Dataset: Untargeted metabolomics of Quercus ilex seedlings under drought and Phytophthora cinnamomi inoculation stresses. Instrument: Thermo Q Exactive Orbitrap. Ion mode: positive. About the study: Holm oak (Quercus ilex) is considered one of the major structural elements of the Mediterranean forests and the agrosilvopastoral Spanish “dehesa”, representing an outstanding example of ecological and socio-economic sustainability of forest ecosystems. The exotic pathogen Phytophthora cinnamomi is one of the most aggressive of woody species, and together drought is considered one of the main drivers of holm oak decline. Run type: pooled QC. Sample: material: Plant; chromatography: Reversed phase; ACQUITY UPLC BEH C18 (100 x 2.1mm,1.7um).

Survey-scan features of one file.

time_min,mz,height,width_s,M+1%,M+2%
0.39,216.9955,3.2e6,1,-,-
0.39,270.9547,3.1e6,2,-,-
0.39,156.9744,1.9e6,1,-,-
0.39,185.0056,1.8e6,1,-,-
0.39,166.9587,1.7e6,1,-,-
0.39,186.9671,1.7e6,3,-,-
0.39,284.9703,4.1e6,2,27,32
0.39,192.9772,3.4e6,3,-,-
0.39,122.0809,2.0e6,3,-,-
0.39,235.9461,1.6e6,2,-,-
0.39,263.9411,1.4e6,1,-,-
0.39,249.9617,1.3e6,2,-,-
0.39,300.9861,1.3e6,3,-,-
0.40,109.0344,4.6e6,3,-,-
0.40,206.9928,4.0e6,3,-,-
0.40,70.9976,2.2e6,3,-,-
0.40,261.0453,1.5e6,2,-,-
0.40,88.9524,3.0e6,2,-,-
0.40,181.0016,2.0e6,3,-,-
0.40,177.9665,1.4e6,3,-,-
0.41,160.0452,1.2e7,3,13,17
0.41,152.0457,9.2e6,3,12,-
0.41,117.9455,8.3e6,3,-,-
0.41,82.0136,6.8e6,2,-,-
0.41,70.9794,6.6e6,2,-,-
0.41,158.9720,5.8e6,3,-,-
0.41,300.9738,5.4e6,3,-,-
0.41,152.0093,5.4e6,3,19,-
0.41,287.9589,5.1e6,3,-,-
0.41,414.9540,4.0e6,3,-,-
0.41,402.9355,3.7e6,3,41,-
0.41,398.9053,3.7e6,2,31,44
0.41,262.9921,2.7e6,3,-,-
0.41,328.9686,2.5e6,3,-,-
0.41,384.9255,2.5e6,3,-,-
0.41,272.9521,2.5e6,2,-,-
0.41,152.0358,2.4e6,2,-,-
0.41,302.9712,2.4e6,3,-,-
0.41,188.0401,2.0e6,2,-,-
0.41,416.9522,2.0e6,3,-,-
0.41,332.9637,1.7e6,2,-,-
0.41,260.9940,1.7e6,2,-,-
0.41,240.9527,1.7e6,2,-,-
0.41,468.9135,1.7e6,2,-,-
0.41,112.9666,1.6e6,2,-,-
0.41,316.9509,1.6e6,3,-,-
0.41,193.0555,1.5e6,3,-,-
0.41,204.9679,1.5e6,2,-,-
0.41,247.9033,1.4e6,2,-,-
0.41,261.9189,1.4e6,2,-,-
0.41,124.9735,1.4e6,2,-,-
0.41,346.9792,1.3e6,2,-,-
0.41,248.9764,9.2e6,3,16,19
0.41,129.0030,8.6e6,2,9,21
0.41,256.0148,8.2e6,2,-,-
0.41,268.9475,7.1e6,2,-,-
0.41,115.0238,7.1e6,2,15,12
0.41,400.9383,7.0e6,3,-,-
0.41,223.9886,6.2e6,2,-,-
0.41,231.9257,6.1e6,3,-,-
0.41,163.9873,5.7e6,3,-,-
0.41,73.0133,5.4e6,2,-,-
0.41,115.9883,5.4e6,2,-,-
0.41,382.9276,5.0e6,2,-,-
0.41,249.9362,4.8e6,2,-,-
0.41,222.9784,3.9e6,2,-,-
0.41,183.9625,3.6e6,2,-,-
0.41,401.9391,3.5e6,2,-,-
0.41,170.0295,3.3e6,3,-,-
0.41,174.0608,3.2e6,3,-,-
0.41,171.9914,3.0e6,2,-,-
0.41,239.9661,2.9e6,2,-,-
0.41,258.0124,2.9e6,2,-,-
0.41,257.0157,2.7e6,2,-,-
0.41,144.9806,2.7e6,2,-,-
0.41,301.9748,2.5e6,3,-,-
0.41,269.9483,2.4e6,2,-,-
0.41,270.9448,2.4e6,3,-,-
0.41,237.0006,2.3e6,2,-,-
0.41,124.0242,2.2e6,2,-,-
0.41,225.9860,2.2e6,2,-,-
0.41,149.9525,2.1e6,2,-,-
0.41,258.9278,1.9e6,2,-,-
0.41,89.1071,1.9e6,2,-,-
0.41,497.9089,1.9e6,2,-,-
0.41,277.9675,1.8e6,2,-,-
0.41,254.9324,1.8e6,2,-,-
0.41,118.4064,1.8e6,2,-,-
0.41,119.6357,1.7e6,3,-,-
0.41,108.9619,1.7e6,2,-,-
0.41,77.0082,1.6e6,2,-,-
0.41,302.9359,1.3e6,2,-,-
0.41,356.9215,1.3e6,2,-,-
0.42,234.9608,1.2e7,3,12,13
0.42,143.9966,1.2e7,3,-,-
0.42,124.0144,1.1e7,3,13,-
0.42,198.9396,6.9e6,3,-,-
0.42,245.9413,6.6e6,2,22,17
0.42,159.0499,6.4e6,2,14,-
0.42,263.9518,5.8e6,2,-,-
0.42,236.9940,5.1e6,2,-,-
0.42,288.9553,4.6e6,3,25,20
0.42,135.9561,4.6e6,3,-,-
0.42,172.9876,4.1e6,3,-,-
0.42,173.0656,4.0e6,3,-,-
0.42,184.9596,3.7e6,3,-,-
0.42,162.0299,3.6e6,2,-,-
0.42,330.9306,3.4e6,3,-,-
0.42,174.0244,3.1e6,3,-,-
0.42,156.0503,2.8e6,2,-,-
0.42,415.9549,2.5e6,2,-,-
0.42,141.0136,2.4e6,3,-,-
0.42,344.9462,2.3e6,3,-,-
0.42,383.9284,2.3e6,2,-,-
0.42,118.0347,2.3e6,3,-,-
0.42,496.9080,2.3e6,3,-,-
0.42,498.9061,2.2e6,2,-,-
0.42,224.9893,2.1e6,2,-,-
0.42,304.9686,2.0e6,3,-,-
0.42,312.9197,2.0e6,2,-,-
0.42,314.9532,1.9e6,3,-,-
0.42,205.0040,1.7e6,2,-,-
0.42,177.0066,1.7e6,2,-,-
0.42,99.9348,1.6e6,2,-,-
0.42,240.9168,1.5e6,2,-,-
0.42,251.0096,1.5e6,2,-,-
0.42,119.6342,1.5e6,3,-,-
0.42,254.9415,1.4e6,2,-,-
0.42,138.9890,1.3e6,2,-,-
0.42,194.9732,1.3e6,2,-,-
0.42,127.0343,4.6e6,3,-,-
0.42,166.9862,3.2e6,3,-,-
0.42,251.1598,3.0e6,2,-,-
0.42,155.0292,2.6e6,3,-,-
0.42,138.9913,1.7e6,3,-,-
0.42,410.9232,1.4e6,2,-,-
0.43,130.0860,6.6e6,1,-,-
0.43,199.1075,3.3e6,1,-,-
0.43,189.1595,4.2e6,1,-,-
0.43,268.9600,3.1e6,1,-,-
0.43,154.9797,2.4e6,1,-,-
0.43,228.9089,1.8e6,1,-,-
0.43,192.9922,1.6e6,2,-,-
0.43,168.9955,1.5e6,1,-,-
0.44,320.8657,1.1e7,1,-,-
0.44,304.8918,1.1e7,1,-,-
0.44,235.0564,8.9e6,1,-,-
0.44,288.9179,7.8e6,1,-,-
0.44,236.9043,7.4e6,1,-,-
0.44,251.0303,7.0e6,1,-,-
0.44,204.9567,5.0e6,1,-,-
0.44,220.9303,4.0e6,1,-,-
0.44,306.8896,3.3e6,1,-,-
0.44,272.9438,2.7e6,2,-,-
0.44,185.0427,2.4e6,4,-,-
0.44,238.9023,2.1e6,1,-,-
0.44,266.1594,1.2e7,3,10,-
0.44,206.8856,1.0e7,1,-,-
0.44,197.1007,9.1e6,2,6,-
0.44,276.8710,6.6e6,1,-,-
0.44,326.8864,6.5e6,1,-,-
0.44,342.8603,6.1e6,1,-,-
0.44,226.9511,4.7e6,1,-,-
0.44,158.9638,3.5e6,2,-,-
0.44,218.0422,3.2e6,2,-,-
0.44,310.9124,2.6e6,1,-,-
0.44,192.9098,2.3e6,1,-,-
0.45,192.9983,1.0e7,1,-,-
0.45,287.0136,7.8e6,1,-,-
0.45,208.9722,6.6e6,1,-,-
0.45,225.0341,5.0e6,1,-,-
0.45,180.9036,2.1e6,1,-,-
0.45,262.0684,1.7e6,1,-,-
0.45,212.8514,1.3e6,1,-,-
0.45,233.0503,1.1e7,1,-,-
0.45,112.8955,6.6e6,1,-,-
0.45,177.0243,5.2e6,1,-,-
0.45,174.8956,3.1e6,1,-,-
0.45,158.9216,3.0e6,1,-,-
0.45,196.8777,2.4e6,1,-,-
0.46,171.0835,1.1e7,2,-,-
0.46,258.0943,1.1e7,1,-,-
0.46,169.0580,5.4e6,1,-,-
0.46,185.0321,5.1e6,1,-,-
0.46,356.1235,3.6e6,1,-,-
0.46,282.0867,3.4e6,2,45,-
0.46,104.6096,2.7e6,1,-,-
0.46,103.6072,2.6e6,1,-,-
0.46,158.0921,1.8e6,2,-,-
0.46,87.0438,1.1e7,1,-,-
0.46,337.1712,9.8e6,2,14,-
0.46,351.1464,7.9e6,2,-,-
0.46,122.0809,7.5e6,2,-,-
0.46,335.1518,6.4e6,1,-,-
0.46,254.1230,6.2e6,1,-,-
0.46,221.0417,5.9e6,1,-,-
0.46,176.1161,4.4e6,3,-,-
0.46,224.1124,4.1e6,2,-,-
0.46,293.0838,3.8e6,1,-,-
0.46,258.1444,3.3e6,1,-,-
0.46,235.0210,3.2e6,2,-,-
0.46,309.0578,2.5e6,1,-,-
0.46,385.0915,2.2e6,2,-,-
0.46,110.0710,2.1e6,2,-,-
0.46,355.1154,1.7e6,1,-,-
0.46,275.0877,1.5e6,1,-,-
0.46,164.1278,1.5e6,2,-,-
0.46,335.0733,1.3e6,1,-,-
0.47,270.1178,1.2e7,2,-,-
0.47,132.0653,1.1e7,2,-,-
0.47,189.0366,8.9e6,2,-,-
0.47,261.0576,6.1e6,1,-,-
0.47,439.1415,5.9e6,1,-,-
0.47,87.0551,5.7e6,2,-,-
0.47,86.0598,5.5e6,2,-,-
0.47,213.0965,4.7e6,2,-,-
0.47,277.0317,3.9e6,2,-,-
0.47,225.0154,3.7e6,2,-,-
0.47,289.1025,3.6e6,1,-,-
0.47,345.1385,3.4e6,2,-,-
0.47,275.1233,3.3e6,2,-,-
0.47,343.1231,3.3e6,2,-,-
0.47,543.1313,3.2e6,2,-,-
0.47,258.1096,3.0e6,2,-,-
0.47,250.1644,2.9e6,2,-,-
0.47,74.0598,2.6e6,2,-,-
0.47,205.0105,2.5e6,2,-,-
0.47,318.1291,2.2e6,1,-,-
0.47,152.0915,2.0e6,2,-,-
0.47,296.0973,2.0e6,1,-,-
0.47,459.1812,2.0e6,1,-,-
0.47,460.1657,1.7e6,2,-,-
0.47,414.0448,1.6e6,1,-,-
0.47,118.0609,1.6e6,1,-,-
0.47,161.0805,1.3e6,5,-,-
0.47,240.1073,1.3e6,2,-,-
0.48,222.0968,1.2e7,4,8,-
0.48,360.1493,1.0e7,2,-,-
0.48,252.1073,1.0e7,2,-,-
0.48,337.1104,9.9e6,2,-,-
0.48,84.0442,8.9e6,2,-,-
0.48,289.0914,8.9e6,2,-,-
0.48,176.1026,8.5e6,2,-,-
0.48,183.0860,7.2e6,2,-,-
0.48,81.0333,6.9e6,2,-,-
0.48,225.1077,6.4e6,1,-,-
0.48,73.0282,6.4e6,3,-,-
0.48,264.1073,5.5e6,2,-,-
0.48,234.0968,5.3e6,2,-,-
0.48,475.1758,4.9e6,1,-,-
0.48,143.0700,4.9e6,4,-,-
0.48,527.1572,4.9e6,1,-,-
0.48,141.0656,4.6e6,2,-,-
0.48,202.0706,4.6e6,2,-,-
0.48,490.1757,4.5e6,1,-,-
0.48,271.0808,4.3e6,2,-,-
0.48,291.1069,4.3e6,2,-,-
0.48,159.0761,4.2e6,2,-,-
0.48,342.1389,3.7e6,2,-,-
0.48,344.1546,3.5e6,2,-,-
0.48,88.0391,3.3e6,2,-,-
0.48,476.1605,3.1e6,1,-,-
0.48,277.1024,3.0e6,2,-,-
0.48,141.0543,3.0e6,5,-,-
0.48,441.0997,2.9e6,1,-,-
0.48,304.1499,2.8e6,2,-,-
0.48,125.0595,2.7e6,5,-,-
0.48,273.0966,2.6e6,1,-,-
0.48,91.0388,2.5e6,18,-,-
0.48,259.0921,2.5e6,2,-,-
0.48,474.1809,2.4e6,1,-,-
0.48,179.0546,2.4e6,4,-,-
0.48,432.1705,2.3e6,2,-,-
0.48,425.1047,2.3e6,1,-,-
0.48,194.1020,2.1e6,2,-,-
0.48,235.0920,2.0e6,2,-,-
0.48,169.0492,2.0e6,3,-,-
0.48,167.0336,1.9e6,2,-,-
0.48,279.1182,1.9e6,1,-,-
0.48,74.0234,1.8e6,2,-,-
0.48,448.1653,1.7e6,1,-,-
0.48,462.1810,1.5e6,1,-,-
0.48,511.1626,1.4e6,2,-,-
0.48,208.0812,1.3e6,3,-,-
0.48,126.0659,1.2e7,1,-,-
0.48,192.0863,1.2e7,3,9,-
0.48,124.0391,1.2e7,2,-,-
0.48,164.0914,1.1e7,2,-,-
0.48,115.0388,1.0e7,5,-,-
0.48,277.0890,8.7e6,1,-,-
0.48,255.0970,8.2e6,2,30,-
0.48,305.1339,7.0e6,1,-,-
0.48,153.0755,6.6e6,2,-,-
0.48,113.0231,6.5e6,5,-,-
0.48,307.1004,6.4e6,1,-,-
0.48,141.0180,5.1e6,3,-,-
0.48,132.0765,4.5e6,1,-,-
0.48,335.0943,3.6e6,2,-,-
0.48,123.0551,3.6e6,2,-,-
0.48,105.0544,3.4e6,3,-,-
0.48,257.1126,3.4e6,1,-,-
0.48,223.0807,3.2e6,2,-,-
0.48,223.0920,2.8e6,1,-,-
0.48,178.0707,2.6e6,4,-,-
0.48,292.1021,2.6e6,3,-,-
0.48,236.1124,2.5e6,2,-,-
0.48,250.0917,2.5e6,3,-,-
0.48,123.0650,2.5e6,2,-,-
0.48,273.0634,2.2e6,2,-,-
0.48,280.1023,2.2e6,1,-,-
0.48,319.1003,1.6e6,3,-,-
0.48,285.0633,1.6e6,3,-,-
0.49,191.1023,9.2e6,1,-,-
0.49,264.0709,7.6e6,2,-,-
0.49,113.0707,7.3e6,1,-,-
0.49,93.0544,5.8e6,2,-,-
0.49,253.1026,5.1e6,3,-,-
0.49,159.0285,4.5e6,2,-,-
0.49,272.0872,4.4e6,2,-,-
0.49,296.1336,4.3e6,2,-,-
0.49,287.0789,4.1e6,2,-,-
0.49,322.1418,3.1e6,2,-,-
0.49,355.1231,3.0e6,2,-,-
0.49,144.0653,2.3e6,5,-,-
0.49,458.1860,2.0e6,1,-,-
0.49,287.1233,1.9e6,1,-,-
0.49,75.0439,1.6e6,4,-,-
0.49,384.1497,1.6e6,2,-,-
0.49,368.1546,1.6e6,4,-,-
0.49,195.0862,1.3e6,4,-,-
0.49,144.1016,1.3e7,2,-,-
0.49,357.1385,7.9e6,2,-,-
0.49,308.1335,6.8e6,2,-,-
0.49,131.1176,6.3e6,2,-,-
0.49,385.1333,5.8e6,2,-,-
0.49,194.1384,3.2e6,2,-,-
0.49,186.0757,2.9e6,3,-,-
0.49,174.0393,2.8e6,3,-,-
0.49,110.0598,2.7e6,2,-,-
0.49,338.1074,2.6e6,1,-,-
0.49,161.0918,2.3e6,2,-,-
0.49,257.0687,2.1e6,3,-,-
0.49,260.1125,2.0e6,2,-,-
0.49,119.0335,2.0e6,5,-,-
0.49,414.1963,1.7e6,2,-,-
0.49,326.1440,1.5e6,2,-,-
0.49,312.1288,1.3e6,3,-,-
0.50,256.0811,1.2e7,2,-,-
0.50,146.0445,1.2e7,3,-,-
0.50,278.1230,1.1e7,2,14,-
0.50,112.0472,1.1e7,5,9,-
0.50,113.0594,9.3e6,4,-,-
0.50,149.0805,8.5e6,3,-,-
0.50,306.0928,7.9e6,2,-,-
0.50,302.1342,6.1e6,2,-,-
0.50,150.0773,6.1e6,2,-,-
0.50,259.1284,5.5e6,2,-,-
0.50,194.1173,5.1e6,2,-,-
0.50,218.1019,4.9e6,2,-,-
0.50,167.0910,4.8e6,4,-,-
0.50,103.0387,4.8e6,8,-,-
0.50,205.1179,4.4e6,2,-,-
0.50,300.1549,4.4e6,2,-,-
0.50,137.0587,4.1e6,2,-,-
0.50,244.0924,4.1e6,2,-,-
0.50,174.1122,4.0e6,2,-,-
0.50,314.0911,3.6e6,2,-,-
0.50,162.1121,3.0e6,3,-,-
0.50,192.0499,2.9e6,3,-,-
0.50,74.0962,2.9e6,1,-,-
0.50,176.1277,2.9e6,3,-,-
0.50,205.0815,2.9e6,4,-,-
0.50,190.1070,2.8e6,3,-,-
0.50,114.0912,2.8e6,2,-,-
0.50,199.0708,2.7e6,2,-,-
0.50,219.0971,2.7e6,4,-,-
0.50,112.0867,2.6e6,2,-,-
0.50,248.1125,2.5e6,3,-,-
0.50,178.1071,2.4e6,2,-,-
0.50,71.0489,2.4e6,5,-,-
0.50,249.0713,2.2e6,2,-,-
0.50,217.1292,2.2e6,2,-,-
0.50,177.0390,2.1e6,2,-,-
0.50,465.0657,2.0e6,2,-,-
0.50,86.0962,2.0e6,2,-,-
0.50,270.1080,2.0e6,2,-,-
0.50,125.0708,1.9e6,2,-,-
0.50,162.1233,1.9e6,2,-,-
0.50,167.0369,1.9e6,2,-,-
0.50,396.1495,1.8e6,3,-,-
0.50,299.1333,1.7e6,3,-,-
0.50,161.0441,1.7e6,9,-,-
0.50,158.1173,1.7e6,2,-,-
0.50,398.1649,1.6e6,2,-,-
0.50,208.1175,1.6e6,2,-,-
0.50,303.0131,1.6e6,3,-,-
0.50,935.0772,1.6e6,2,-,-
0.50,173.0916,1.6e6,2,-,-
0.50,124.0755,1.6e6,2,-,-
0.50,108.0806,1.6e6,2,-,-
